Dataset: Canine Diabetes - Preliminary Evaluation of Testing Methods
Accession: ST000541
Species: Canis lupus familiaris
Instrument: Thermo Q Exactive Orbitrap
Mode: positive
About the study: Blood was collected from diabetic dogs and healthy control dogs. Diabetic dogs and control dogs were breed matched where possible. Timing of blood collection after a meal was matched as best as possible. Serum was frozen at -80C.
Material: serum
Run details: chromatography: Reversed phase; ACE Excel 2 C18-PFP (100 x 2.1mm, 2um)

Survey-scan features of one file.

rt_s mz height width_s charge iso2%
4 127.061 7.0e5 1 - -
4 126.077 6.9e5 1 - -
4 154.083 5.0e5 1 - -
4 141.088 4.8e5 1 - -
4 153.088 4.6e5 1 - -
4 152.067 4.0e5 1 - -
4 140.057 3.7e5 1 - -
4 168.099 3.6e5 1 - -
4 156.051 3.4e5 1 - -
4 140.093 3.2e5 1 - -
4 115.061 3.1e5 1 - -
4 169.083 3.0e5 1 - -
4 169.094 2.9e5 2 - -
4 100.050 2.7e5 1 - -
4 137.057 2.3e5 2 - -
4 103.061 2.1e5 1 - -
4 151.072 2.1e5 2 - -
4 154.072 2.0e5 1 - -
4 166.083 1.9e5 1 - -
4 223.068 1.7e5 1 - -
4 138.041 1.6e5 1 - -
4 116.045 1.4e5 1 - -
4 221.100 1.4e5 1 - -
4 209.089 1.3e5 1 - -
4 170.067 1.3e5 1 - -
4 97.051 1.2e5 1 - -
4 132.102 9.9e4 2 - -
4 157.083 8.1e4 1 - -
4 760.583 9.8e5 1 1 -
4 74.096 9.0e5 2 - -
4 247.166 8.9e5 1 - -
4 758.568 7.0e5 1 1 -
4 105.042 6.1e5 1 - -
4 836.615 5.6e5 1 1 -
4 86.096 4.8e5 5 - -
4 87.092 4.5e5 1 - -
4 166.097 4.1e5 1 - -
4 808.582 4.0e5 1 - -
4 784.583 4.0e5 1 - -
4 125.082 3.8e5 1 - -
4 768.588 3.1e5 1 1 -
4 127.098 3.0e5 1 - -
4 97.076 2.7e5 2 - -
4 133.033 2.7e5 1 - -
4 90.977 2.4e5 7 - -
4 121.051 2.3e5 1 - -
4 126.066 2.2e5 1 - -
4 209.946 1.5e5 1 - -
4 197.089 1.5e5 1 - -
4 225.990 1.5e5 1 - -
4 155.974 1.2e5 2 - -
4 84.056 1.1e5 1 - -
4 282.910 1.0e6 1 1 -
4 130.533 9.9e5 1 - -
4 407.754 7.8e5 1 2 -
4 226.011 7.5e5 1 - -
4 103.086 7.4e5 1 - -
4 113.071 7.3e5 1 - -
4 420.264 7.0e5 1 - -
4 104.107 6.9e5 22 - -
4 132.035 6.4e5 1 - -
4 242.283 5.7e5 1 - -
4 406.747 5.4e5 1 - -
4 122.071 5.2e5 1 - -
4 120.015 5.1e5 1 - -
4 794.606 4.7e5 1 1 -
4 254.914 4.1e5 1 - -
4 165.113 3.7e5 1 - -
4 445.771 3.2e5 1 - -
4 432.264 3.1e5 1 - -
4 115.086 2.7e5 1 - -
4 411.757 2.6e5 1 - -
4 87.055 2.6e5 1 - -
4 142.991 2.6e5 1 - -
4 228.007 2.5e5 1 - -
4 125.071 2.4e5 1 - -
4 108.518 2.3e5 1 - -
4 75.055 2.2e5 6 - -
4 103.050 2.1e5 1 - -
4 119.517 2.0e5 1 - -
4 115.050 1.9e5 1 - -
4 143.081 1.8e5 1 - -
4 241.883 1.8e5 1 - -
4 165.983 1.8e5 2 - -
4 130.097 1.7e5 1 - -
4 337.166 1.7e5 1 - -
4 116.529 1.5e5 1 - -
4 100.011 8.9e5 1 - -
4 140.996 7.1e5 1 - -
4 100.014 6.6e5 1 - -
4 101.509 6.2e5 1 - -
4 77.500 5.0e5 1 - -
4 92.503 4.8e5 1 - -
4 205.017 4.8e5 1 - -
4 91.008 4.8e5 1 - -
4 113.518 4.5e5 1 - -
4 118.028 4.1e5 1 - -
4 91.006 4.0e5 1 - -
4 133.530 3.8e5 1 - -
4 185.982 3.7e5 1 - -
4 506.361 3.3e5 1 - -
4 78.999 3.1e5 1 - -
4 145.954 2.5e5 1 - -
4 70.991 2.5e5 1 - -
4 117.529 2.1e5 1 - -
4 122.096 2.0e5 1 - -
4 123.091 1.9e5 1 - -
4 125.107 1.5e5 1 - -
4 92.006 1.5e5 1 - -
4 80.049 1.4e5 14 - -
4 94.065 8.5e4 2 - -
4 300.920 9.6e5 1 - -
4 168.987 9.3e5 1 - -
4 152.995 8.0e5 1 - -
4 163.991 7.6e5 1 - -
4 112.966 7.3e5 1 - -
4 105.520 7.2e5 1 - -
4 154.485 7.2e5 1 - -
4 137.987 6.8e5 1 - -
4 107.517 6.4e5 1 - -
4 87.004 6.0e5 1 - -
4 153.993 5.8e5 1 - -
4 197.000 4.5e5 2 - -
4 77.001 4.4e5 1 - -
4 119.523 4.2e5 1 - -
4 201.991 4.2e5 1 - -
4 286.891 3.8e5 1 - -
4 271.916 3.7e5 1 - -
4 147.976 3.6e5 1 - -
4 138.495 3.4e5 1 - -
4 208.039 3.4e5 1 - -
4 122.964 3.3e5 1 - -
4 96.514 3.0e5 1 - -
4 196.016 3.0e5 1 - -
4 312.942 2.9e5 1 - -
4 131.974 2.8e5 1 - -
4 259.893 2.8e5 1 - -
4 116.107 2.8e5 1 - -
4 96.960 2.4e5 1 - -
4 171.149 2.3e5 34 - -
4 78.501 2.2e5 1 - -
4 140.488 1.9e5 1 - -
4 223.013 1.0e5 1 - -
4 104.512 1.0e5 1 - -
4 106.029 8.7e4 1 - -
4 152.477 8.6e4 1 - -
5 162.998 8.6e5 5 - -
5 130.521 6.4e5 1 - -
5 195.993 6.1e5 2 - -
5 116.524 4.9e5 1 - -
5 223.988 3.4e5 2 - -
5 167.998 3.3e5 1 - -
5 149.988 3.3e5 1 - -
5 234.956 2.7e5 1 - -
5 147.970 2.6e5 1 - -
5 125.529 2.2e5 1 - -
5 108.023 2.0e5 1 - -
5 73.532 1.3e5 1 - -
5 119.013 3.0e5 1 - -
5 87.044 3.0e5 1 - -
5 147.030 9.9e4 3 - -
5 226.951 9.4e4 12 - -
5 169.997 1.6e5 2 - -
5 156.966 1.4e5 10 - -
5 164.994 1.1e5 5 - -
5 104.070 1.0e5 22 - -
5 226.974 8.9e4 9 - -
5 72.081 7.7e4 8 - -
5 197.992 7.7e4 2 - -
5 91.024 1.8e5 9 - -
5 211.002 1.1e5 9 - -
5 218.984 8.9e4 6 - -
5 82.537 4.1e5 11 - -
6 172.977 1.5e5 19 - -
6 113.035 1.5e5 33 - -
7 217.998 9.4e4 9 - -
7 255.943 9.0e4 8 - -
7 186.018 7.8e4 10 - -
7 163.045 1.8e5 18 - -
7 84.044 1.4e5 26 - -
7 161.050 1.4e5 10 - -
7 190.003 1.2e5 33 - -
7 97.040 9.9e4 29 - -
8 185.023 6.1e5 14 1 -
8 108.044 1.3e5 20 - -
8 76.039 1.2e5 33 - -
10 87.044 7.4e5 16 1 7
10 85.065 2.5e5 21 - -
10 99.080 2.5e5 19 1 -
10 100.076 1.1e5 33 - -
10 126.055 9.1e4 33 - -
10 91.542 8.7e4 11 - -
10 153.127 7.8e4 32 - -
10 129.091 8.9e5 24 1 -
10 127.075 3.4e5 31 - -
10 186.956 2.9e5 32 - -
10 97.065 1.8e5 24 - -
10 139.112 1.5e5 31 - -
10 139.075 1.5e5 31 - -
10 141.127 8.4e4 30 - -
10 122.060 8.2e4 33 - -
10 71.049 8.0e4 19 - -
11 94.005 5.6e5 18 - -
11 113.060 5.4e5 31 1 7
11 176.972 3.8e5 32 - -
11 114.055 3.2e5 32 1 -
11 85.028 2.9e5 32 - -
11 163.060 2.7e5 31 - -
11 96.002 2.0e5 16 - -
11 171.138 1.4e5 32 - -
11 83.049 1.1e5 29 - -
11 95.085 1.0e5 26 - -
11 108.021 9.3e4 26 - -
11 111.055 8.5e4 33 - -
12 143.106 5.0e5 29 1 -
12 117.055 4.9e5 32 1 -
12 88.076 4.4e5 34 - -
12 113.096 2.4e5 23 - -
12 127.112 2.3e5 31 - -
12 127.039 1.9e5 32 - -
12 86.060 1.8e5 32 - -
12 109.101 1.6e5 28 - -
12 145.049 1.6e5 32 - -
12 155.106 1.2e5 32 - -
12 81.070 9.3e4 23 - -
12 107.049 8.8e4 23 - -
12 144.065 8.1e4 33 - -
13 200.995 5.9e5 29 1 -
13 99.044 3.7e5 33 - -
13 103.039 3.2e5 31 - -
13 111.080 3.0e5 31 - -
13 88.039 2.3e5 30 - -
13 157.122 2.3e5 32 - -
13 143.070 1.7e5 31 - -
13 125.060 1.6e5 32 - -
13 112.039 1.4e5 32 - -
13 131.070 1.3e5 32 - -
13 157.086 1.3e5 31 - -
13 204.966 7.7e4 31 - -
14 108.536 5.5e5 31 - -
14 125.096 2.8e5 31 - -
14 141.091 2.5e5 31 1 -
14 129.055 2.5e5 32 - -
14 100.039 2.2e5 33 - -
14 128.070 1.8e5 33 1 -
15 149.036 9.9e4 28 - -
15 118.050 9.6e4 31 - -
16 203.033 2.0e5 24 - -
16 111.044 1.8e5 32 - -
16 113.529 8.0e4 21 - -
16 102.055 2.7e5 31 - -
16 104.034 1.3e5 31 - -
17 120.077 1.7e5 28 - -
17 130.050 1.0e5 30 - -
17 120.055 8.3e4 31 - -
18 115.039 2.1e5 30 - -
19 145.954 1.0e5 28 - -
19 123.044 8.6e4 31 - -
20 157.993 8.7e4 23 - -
21 177.979 3.3e5 26 - -
21 135.945 1.8e5 26 - -
21 163.964 9.8e4 27 - -
22 142.962 1.2e5 15 - -
26 161.969 1.8e5 28 - -
26 142.961 1.2e5 5 - -
28 113.023 1.3e5 27 - -
31 157.974 2.6e5 27 - -
31 153.956 8.9e4 25 - -
31 116.966 1.9e5 22 - -
32 139.982 6.2e5 28 - -
32 116.053 1.3e5 28 - -
33 149.940 1.1e5 27 - -
33 200.972 8.6e4 33 - -
33 167.977 8.6e4 28 - -
34 118.942 8.5e5 22 - -
34 136.953 6.2e5 22 - -
34 139.963 3.8e5 28 - -
34 166.029 2.2e5 6 - -
34 198.000 2.2e5 6 - -
34 89.035 2.1e5 28 - -
34 164.948 1.0e5 19 - -
34 100.931 8.9e4 28 - -
35 134.987 7.9e5 6 - -
35 125.002 7.5e5 6 - -
35 143.039 6.5e5 6 1 -
35 176.013 6.0e5 6 1 -
35 152.997 5.6e5 6 - -
35 97.008 5.0e5 5 - -
35 138.034 4.5e5 6 - -
35 161.050 3.1e5 6 - -
35 174.984 2.0e5 6 - -
35 184.969 2.0e5 6 - -
35 207.985 1.3e5 4 - -
35 134.003 1.3e5 6 - -
35 124.019 9.9e4 6 - -
35 106.992 8.1e5 5 - -
35 162.007 7.8e5 28 - -
35 97.028 6.0e5 29 - -
35 102.013 4.9e5 5 - -
35 92.522 4.4e5 34 - -
35 169.045 3.2e5 4 - -
35 94.045 2.9e5 4 - -
35 83.536 2.8e5 4 - -
35 167.963 2.4e5 4 - -
35 129.138 2.4e5 6 - -
35 79.519 2.4e5 6 - -
35 126.998 2.2e5 19 - -
35 99.003 2.2e5 17 - -
35 144.992 2.1e5 26 - -
35 100.029 2.0e5 13 - -
35 118.984 1.9e5 4 - -
35 88.525 1.8e5 25 - -
35 100.024 1.7e5 4 - -
35 83.037 1.7e5 3 - -
35 97.534 1.7e5 7 - -
35 91.542 1.6e5 4 - -
35 104.523 1.4e5 3 - -
35 93.015 1.4e5 3 - -
35 172.018 1.4e5 6 - -
35 91.524 1.3e5 7 - -
35 112.112 1.1e5 6 - -
35 102.021 1.1e5 29 - -
35 195.968 1.1e5 30 - -
35 187.987 1.1e5 28 - -
35 88.521 1.0e5 4 - -
35 106.539 1.0e5 20 - -
35 177.957 9.5e4 16 - -
35 102.518 9.5e4 19 - -
35 119.001 9.2e4 25 - -
35 140.030 8.8e4 29 - -
36 148.976 7.5e5 33 - -
36 120.981 7.1e5 7 - -
36 149.952 6.2e5 4 - -
36 100.033 5.9e5 32 - -
36 86.993 4.9e5 4 1 18
36 151.949 3.3e5 4 - -
36 132.998 3.3e5 4 - -
36 190.979 2.6e5 4 - -
36 156.014 2.5e5 4 - -
36 169.960 1.7e5 4 - -
36 232.928 1.6e5 3 - -
36 89.107 1.6e5 4 - -
36 192.976 1.6e5 3 - -
36 123.014 1.5e5 4 - -
36 129.980 1.4e5 32 - -
36 106.004 1.4e5 4 - -
36 81.014 1.2e5 6 - -
36 214.917 1.1e5 4 - -
36 90.020 1.1e5 22 - -
36 72.081 1.0e5 6 - -
36 174.024 1.0e5 3 - -
36 166.986 9.7e4 12 - -
36 194.974 9.7e4 3 - -
36 126.937 9.3e4 3 - -
36 82.014 9.0e4 3 - -
36 231.970 7.8e4 5 - -
37 130.086 8.2e5 4 - -
37 170.957 5.4e5 2 1 -
37 133.097 5.2e5 3 - -
37 201.992 1.1e5 3 - -
38 156.042 3.6e5 3 - -
38 156.948 3.4e5 5 - -
39 83.022 9.7e5 3 - -
39 160.968 4.8e5 4 - -
39 124.037 2.9e5 5 - -
39 151.073 2.4e5 5 - -
39 137.057 2.1e5 6 - -
39 96.042 2.1e5 5 - -
39 165.088 2.0e5 5 - -
39 123.042 1.4e5 8 - -
39 167.067 1.4e5 5 - -
39 126.016 1.1e5 5 - -
39 395.038 1.1e5 3 - -
39 155.031 9.9e4 6 - -
39 181.083 8.8e4 3 - -
39 258.899 3.5e5 3 - -
39 105.042 3.3e5 5 - -
39 139.036 2.3e5 5 - -
39 121.037 2.2e5 5 - -
39 132.987 2.0e5 5 - -
39 125.032 1.9e5 5 - -
39 108.949 1.9e5 4 - -
39 153.052 1.8e5 5 - -
39 165.052 1.3e5 5 - -
39 167.031 9.1e4 5 - -
39 193.120 7.8e4 3 - -
40 259.064 6.3e5 4 - -
40 327.051 5.1e5 4 - -
40 203.223 4.5e5 6 - -
40 155.079 3.6e5 2 - -
40 157.047 9.1e4 5 - -
41 122.924 7.5e5 3 - -
41 209.090 3.2e5 3 - -
42 177.025 8.4e5 3 - -
42 135.003 1.5e5 4 - -
42 76.039 4.7e5 2 - -
43 265.068 8.0e5 2 - -
43 221.063 6.0e5 3 - -
44 365.105 9.1e5 2 - -
44 289.091 8.0e5 2 - -
